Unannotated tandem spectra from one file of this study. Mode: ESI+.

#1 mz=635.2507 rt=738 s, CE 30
78.884: 28
156.832: 37
213.024: 49
216.183: 37
263.201: 42
377.162: 37
382.337: 38
424.665: 35
437.233: 42
439.211: 39
622.777: 37
635.250: 1000

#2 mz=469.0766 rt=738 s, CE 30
114.066: 108
123.044: 50
126.970: 50
139.038: 54
144.980: 100
159.007: 92
177.054: 312
178.057: 47
187.002: 1000
195.007: 153
205.013: 409
214.997: 337
233.008: 380
235.027: 56
251.023: 183
253.038: 187
254.008: 100
269.033: 351
271.011: 101
287.043: 125
293.044: 92
293.101: 54
293.136: 121
293.172: 54
311.021: 125
311.056: 236
321.028: 59
339.038: 101

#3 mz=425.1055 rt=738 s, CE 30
114.066: 46
136.075: 46
164.070: 62
199.021: 92
236.023: 75
249.073: 1000
249.109: 153
249.146: 60
250.077: 80
254.033: 90
278.045: 47
296.055: 48

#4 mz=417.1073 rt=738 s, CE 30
130.065: 49
229.075: 47
241.075: 514
259.086: 1000
277.096: 63
417.107: 82

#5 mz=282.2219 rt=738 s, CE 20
89.060: 7
282.222: 1000

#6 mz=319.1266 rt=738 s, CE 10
301.116: 13
319.126: 1000

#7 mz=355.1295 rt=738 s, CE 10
179.070: 23
251.107: 141
269.117: 207
270.078: 263
287.128: 30
288.088: 36
294.113: 32
295.096: 112
311.139: 467
313.107: 340
313.906: 28
329.150: 23
331.118: 41
331.916: 81
337.089: 26
355.129: 1000

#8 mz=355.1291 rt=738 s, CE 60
56.965: 891
91.054: 73
97.992: 463
105.070: 45
116.002: 1000
128.002: 45
134.013: 797
142.018: 333
146.012: 66
155.998: 87
158.013: 40
160.028: 404
184.064: 247
185.048: 46
200.894: 156
202.075: 108
210.080: 294
218.905: 228
228.091: 169

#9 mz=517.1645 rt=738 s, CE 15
296.074: 9
341.132: 16
472.106: 137
517.164: 1000

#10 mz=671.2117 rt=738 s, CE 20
495.181: 30
671.211: 1000

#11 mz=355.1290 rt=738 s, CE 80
56.965: 1000
91.054: 68
97.991: 198
116.002: 407
134.013: 370
137.027: 51
142.018: 136
155.998: 51
160.028: 139
184.064: 41
190.910: 49
218.905: 51

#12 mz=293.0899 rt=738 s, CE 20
119.049: 45
136.112: 15
149.023: 19
158.967: 8
205.008: 6
205.016: 8
213.102: 14
229.122: 7
249.042: 26
250.039: 5
251.042: 30
251.107: 16
251.899: 18
252.071: 8
252.111: 63
269.053: 28
269.117: 9
269.910: 6
270.121: 90
275.088: 16
275.110: 8
275.127: 9
288.131: 6
293.090: 1000

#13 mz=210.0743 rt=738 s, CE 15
135.043: 1000

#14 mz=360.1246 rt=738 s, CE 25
213.124: 43
280.168: 1000
360.125: 524

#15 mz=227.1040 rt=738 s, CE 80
56.965: 1000
100.991: 65
119.002: 151
137.012: 46

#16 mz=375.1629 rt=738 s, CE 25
171.081: 8
199.075: 11
199.131: 13
217.075: 20
235.085: 7
243.088: 35
317.157: 28
357.120: 41
375.163: 1000

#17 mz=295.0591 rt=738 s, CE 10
156.991: 23
252.053: 20
267.064: 316
271.867: 37
277.086: 20
277.106: 13
277.144: 15
280.919: 39
295.059: 1000

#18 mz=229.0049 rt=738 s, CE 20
158.988: 709
168.972: 60
182.999: 87
186.983: 263
201.010: 1000
206.011: 111

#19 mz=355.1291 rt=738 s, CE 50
55.054: 57
56.965: 415
97.992: 480
116.002: 1000
134.013: 851
142.018: 353
160.028: 456
183.009: 73
184.064: 377
185.024: 86
200.894: 166
202.075: 158
203.035: 51
210.080: 618
218.905: 225
228.091: 409
251.107: 169
252.091: 99
270.101: 87

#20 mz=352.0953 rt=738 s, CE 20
114.066: 195
176.071: 71
226.053: 226
242.046: 74
267.042: 217
267.079: 1000
270.078: 77
285.090: 805
329.324: 45

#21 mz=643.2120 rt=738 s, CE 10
467.180: 593
643.214: 1000

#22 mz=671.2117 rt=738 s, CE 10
671.211: 1000

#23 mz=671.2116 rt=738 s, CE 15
495.181: 15
671.211: 1000

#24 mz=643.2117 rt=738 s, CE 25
467.181: 1000

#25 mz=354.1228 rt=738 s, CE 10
339.675: 6
354.122: 1000

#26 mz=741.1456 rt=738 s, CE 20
176.071: 120
178.226: 70
292.050: 102
302.034: 323
302.052: 96
328.050: 83
330.029: 679
348.039: 211
389.082: 1000
390.050: 895
407.092: 586
408.061: 115

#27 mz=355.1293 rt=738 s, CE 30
116.002: 62
134.012: 47
160.028: 42
184.065: 61
185.025: 55
203.035: 80
210.080: 73
228.091: 52
251.107: 1000
252.091: 101
269.117: 609
270.077: 74
270.101: 55
287.128: 45
308.900: 91

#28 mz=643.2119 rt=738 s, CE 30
365.148: 44
467.181: 1000

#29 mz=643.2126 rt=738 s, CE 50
119.002: 66
145.017: 90
163.028: 329
177.044: 88
189.044: 428
203.059: 94
207.054: 419
215.059: 49
221.070: 87
233.070: 1000
247.085: 147
251.080: 199
259.085: 149
277.096: 414
291.112: 115
321.122: 182
335.138: 87
365.148: 229
409.175: 134
467.181: 245

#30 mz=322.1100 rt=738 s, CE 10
234.094: 1000

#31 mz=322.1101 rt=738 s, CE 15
234.094: 1000

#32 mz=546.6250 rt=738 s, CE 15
176.071: 692
177.074: 48
283.061: 459
371.077: 1000
389.081: 52
390.051: 226

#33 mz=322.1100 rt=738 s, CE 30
139.052: 52
152.060: 41
161.065: 193
174.073: 87
181.062: 73
183.078: 429
196.086: 80
203.075: 63
205.091: 530
212.081: 81
234.094: 1000

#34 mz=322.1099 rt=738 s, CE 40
85.029: 49
139.052: 311
146.041: 176
152.059: 209
159.049: 159
161.065: 729
168.055: 113
174.073: 270
181.062: 102
183.078: 926
189.044: 44
196.086: 126
203.075: 42
205.091: 1000
207.054: 44
212.081: 83
233.070: 107
234.094: 157
277.096: 86

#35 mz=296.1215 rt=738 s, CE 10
156.011: 7
296.122: 1000

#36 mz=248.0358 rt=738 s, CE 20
60.044: 45
114.066: 104
138.100: 43
167.998: 235
170.014: 121
179.014: 786
184.064: 45
194.154: 50
197.024: 200
207.017: 75
212.165: 54
218.025: 61
222.019: 67
224.927: 67
225.020: 1000
225.080: 60
230.175: 82
243.030: 159
243.089: 41
248.036: 191

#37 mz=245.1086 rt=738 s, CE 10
245.109: 1000

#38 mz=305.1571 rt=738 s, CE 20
305.158: 1000

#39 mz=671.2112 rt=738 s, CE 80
62.982: 387
103.985: 684
104.993: 151
107.008: 327
118.972: 1000
119.008: 98
131.008: 261
142.969: 128
147.003: 528
148.011: 103
149.019: 203
151.034: 392
162.998: 371
186.995: 123
191.029: 393
193.045: 150
195.060: 230
207.024: 400
231.022: 120
235.055: 491
239.087: 141
243.120: 102
249.032: 99
251.050: 321
275.048: 198
279.082: 317
295.077: 134
323.108: 197

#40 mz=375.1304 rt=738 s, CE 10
259.085: 14
271.076: 29
315.052: 5
315.074: 37
357.119: 24
375.130: 1000

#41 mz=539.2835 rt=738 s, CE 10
178.226: 82
263.151: 92
376.235: 97
477.281: 42
495.293: 1000
539.283: 831

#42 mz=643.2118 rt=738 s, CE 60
56.965: 181
100.991: 80
119.002: 273
133.017: 122
137.012: 124
145.017: 118
151.028: 85
163.028: 810
177.044: 230
181.038: 249
189.044: 354
195.054: 68
203.059: 56
207.054: 1000
221.070: 191
231.054: 41
233.070: 782
247.085: 102
251.080: 457
259.085: 51
265.096: 65
277.096: 339
291.112: 72
321.122: 95
365.148: 57

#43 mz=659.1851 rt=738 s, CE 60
116.964: 365
130.979: 64
132.958: 89
134.974: 128
148.990: 84
158.974: 63
160.990: 278
175.005: 48
176.985: 86
179.000: 589
192.008: 44
193.016: 159
203.001: 99
204.008: 53
205.016: 1000
219.031: 186
222.019: 126
231.031: 93
248.034: 82
249.042: 937
263.057: 157
275.057: 113
293.068: 563
307.084: 102
337.094: 371
351.110: 46
381.121: 213
425.147: 92

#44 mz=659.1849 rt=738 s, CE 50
116.964: 125
134.974: 48
160.990: 133
179.000: 330
193.016: 145
203.000: 49
205.016: 834
219.031: 212
222.018: 83
231.031: 90
248.034: 123
249.042: 1000
263.058: 202
275.058: 230
292.060: 55
293.068: 644
307.084: 185
319.084: 73
337.094: 621
351.110: 173
381.121: 812
395.136: 127
425.147: 831
483.152: 60

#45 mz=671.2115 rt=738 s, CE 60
103.985: 96
118.972: 202
147.003: 150
151.034: 198
162.998: 100
186.995: 92
191.029: 128
195.061: 217
207.024: 106
231.021: 134
235.055: 273
239.087: 305
243.120: 179
249.032: 138
275.048: 480
279.082: 448
283.113: 128
287.147: 155
319.074: 162
323.108: 334
363.100: 140
367.134: 171
407.126: 116
411.160: 194
429.171: 99
433.204: 95
455.186: 98
473.197: 1000

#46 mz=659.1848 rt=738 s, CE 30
425.147: 108
483.152: 1000

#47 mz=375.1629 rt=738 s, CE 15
198.053: 5
199.076: 10
199.131: 8
259.085: 6
293.059: 5
295.059: 6
296.056: 5
311.069: 5
315.075: 7
357.079: 7
357.118: 15
375.162: 1000

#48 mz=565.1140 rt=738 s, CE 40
188.039: 84
206.049: 133
214.018: 60
232.029: 397
250.039: 1000
260.024: 42
268.050: 349
274.039: 150
292.050: 150
302.034: 273
389.081: 103
407.092: 49

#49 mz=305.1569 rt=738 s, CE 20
305.157: 1000

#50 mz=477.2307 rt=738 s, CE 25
253.037: 12
291.015: 22
302.101: 10
477.230: 1000

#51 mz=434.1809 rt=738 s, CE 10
373.046: 17
373.149: 5
392.815: 10
393.014: 33
394.021: 24
412.031: 10
416.258: 7
434.181: 1000

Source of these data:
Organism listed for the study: Homo sapiens
Project: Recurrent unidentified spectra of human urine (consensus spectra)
